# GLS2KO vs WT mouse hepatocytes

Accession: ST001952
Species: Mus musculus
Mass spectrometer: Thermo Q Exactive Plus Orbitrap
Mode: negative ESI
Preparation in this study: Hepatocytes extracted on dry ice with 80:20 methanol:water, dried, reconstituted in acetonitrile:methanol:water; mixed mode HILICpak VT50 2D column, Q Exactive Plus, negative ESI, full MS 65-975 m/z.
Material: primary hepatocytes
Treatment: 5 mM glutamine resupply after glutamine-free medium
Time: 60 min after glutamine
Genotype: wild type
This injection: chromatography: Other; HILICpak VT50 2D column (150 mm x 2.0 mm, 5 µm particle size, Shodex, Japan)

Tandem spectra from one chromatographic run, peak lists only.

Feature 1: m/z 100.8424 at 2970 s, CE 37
84.951   100

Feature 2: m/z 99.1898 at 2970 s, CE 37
82.954   100

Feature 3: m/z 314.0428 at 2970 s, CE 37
98.949   100

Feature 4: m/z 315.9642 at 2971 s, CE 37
98.949   100
100.946   26

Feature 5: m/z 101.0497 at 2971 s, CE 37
84.951   100

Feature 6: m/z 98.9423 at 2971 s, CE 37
82.954   100

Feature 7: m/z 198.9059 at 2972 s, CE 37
98.949   100
123.993   3
98.786   3
172.713   3
85.671   3
81.730   2

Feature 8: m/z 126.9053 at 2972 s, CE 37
126.905   100
127.048   1

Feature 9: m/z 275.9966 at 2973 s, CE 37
100.946   100

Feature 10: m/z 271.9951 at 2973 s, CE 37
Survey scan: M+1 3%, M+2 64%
98.949   100

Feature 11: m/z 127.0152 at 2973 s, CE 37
126.905   100
127.050   1
126.756   1

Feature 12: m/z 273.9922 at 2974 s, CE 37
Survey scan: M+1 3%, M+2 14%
98.949   100
100.946   83
71.069   4

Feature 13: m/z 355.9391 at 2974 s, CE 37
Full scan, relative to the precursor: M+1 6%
126.905   100
70.769   10

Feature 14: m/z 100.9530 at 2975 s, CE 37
84.951   100

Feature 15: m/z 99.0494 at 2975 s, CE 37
82.954   100
99.048   12

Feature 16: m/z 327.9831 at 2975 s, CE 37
126.905   100

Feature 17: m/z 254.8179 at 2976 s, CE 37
126.905   100
254.818   10

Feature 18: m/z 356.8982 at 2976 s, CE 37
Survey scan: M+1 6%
126.905   100

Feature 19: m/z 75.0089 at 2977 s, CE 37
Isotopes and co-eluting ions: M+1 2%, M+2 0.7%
75.009   100
72.993   6

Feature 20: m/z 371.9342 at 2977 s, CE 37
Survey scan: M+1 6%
126.905   100
134.532   5
64.059   4
76.270   4

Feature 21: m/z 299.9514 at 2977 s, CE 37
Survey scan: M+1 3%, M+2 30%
98.949   100
126.905   7
71.188   2

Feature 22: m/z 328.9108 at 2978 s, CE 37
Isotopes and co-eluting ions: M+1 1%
126.906   100
98.949   19

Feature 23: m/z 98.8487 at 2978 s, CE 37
82.954   100

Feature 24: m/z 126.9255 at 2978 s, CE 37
126.905   100

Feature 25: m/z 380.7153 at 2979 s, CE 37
126.905   100
380.716   13

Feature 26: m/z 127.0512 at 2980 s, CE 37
126.905   100
127.052   1

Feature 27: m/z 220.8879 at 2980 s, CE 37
98.949   100
220.888   3

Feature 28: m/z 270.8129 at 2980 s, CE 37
126.905   100

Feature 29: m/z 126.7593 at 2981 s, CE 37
126.905   100
127.047   1

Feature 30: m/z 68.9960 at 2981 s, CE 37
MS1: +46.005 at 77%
68.996   100
51.614   5
52.515   5
54.011   5

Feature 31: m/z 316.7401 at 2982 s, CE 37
316.740   100
126.905   26
141.187   3
193.097   3
191.151   2
200.794   2
80.040   2

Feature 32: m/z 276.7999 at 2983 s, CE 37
126.905   100
276.800   80
71.017   3

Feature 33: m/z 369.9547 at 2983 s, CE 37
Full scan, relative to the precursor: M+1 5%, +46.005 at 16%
126.905   100
71.197   12
98.949   3
186.270   2
114.093   2
106.348   2

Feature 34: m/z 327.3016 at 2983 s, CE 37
126.905   100
106.942   4
115.921   4
124.024   4
58.006   3

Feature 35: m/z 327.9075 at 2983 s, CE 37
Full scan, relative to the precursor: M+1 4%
126.905   100

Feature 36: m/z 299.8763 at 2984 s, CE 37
98.949   100
126.905   24

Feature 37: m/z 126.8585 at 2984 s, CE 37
126.905   100

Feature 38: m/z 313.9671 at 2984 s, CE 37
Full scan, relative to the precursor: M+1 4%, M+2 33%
126.905   100
98.949   80

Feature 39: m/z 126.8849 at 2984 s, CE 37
126.905   100

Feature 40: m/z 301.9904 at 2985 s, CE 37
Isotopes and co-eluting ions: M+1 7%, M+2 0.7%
126.905   100
100.946   33
102.056   3

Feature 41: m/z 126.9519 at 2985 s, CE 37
126.905   100
127.050   1

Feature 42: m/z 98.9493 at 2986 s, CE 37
98.949   100
82.954   4

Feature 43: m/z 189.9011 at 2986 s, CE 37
126.905   100
120.568   11
123.004   10
117.414   10
65.739   10
59.168   10
124.325   10

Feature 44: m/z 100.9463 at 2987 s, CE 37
100.946   100
84.951   4

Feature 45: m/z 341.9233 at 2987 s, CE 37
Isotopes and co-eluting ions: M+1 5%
126.905   100

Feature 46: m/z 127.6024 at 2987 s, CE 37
94.383   100
51.470   98
61.701   94

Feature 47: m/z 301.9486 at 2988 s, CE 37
126.905   100
100.946   27
102.056   4

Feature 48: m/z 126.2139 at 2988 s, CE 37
70.961   100
126.215   31
76.403   16
72.947   15
94.515   15
55.197   13

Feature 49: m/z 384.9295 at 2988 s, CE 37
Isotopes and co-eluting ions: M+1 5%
126.905   100
283.546   4
217.412   4
141.419   3
94.290   3
93.822   3
71.363   3

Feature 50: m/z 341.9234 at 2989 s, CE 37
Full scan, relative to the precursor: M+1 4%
126.905   100

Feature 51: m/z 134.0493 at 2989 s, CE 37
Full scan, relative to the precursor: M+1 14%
134.048   100
107.037   35
72.283   6
132.198   4
85.633   4
113.846   4
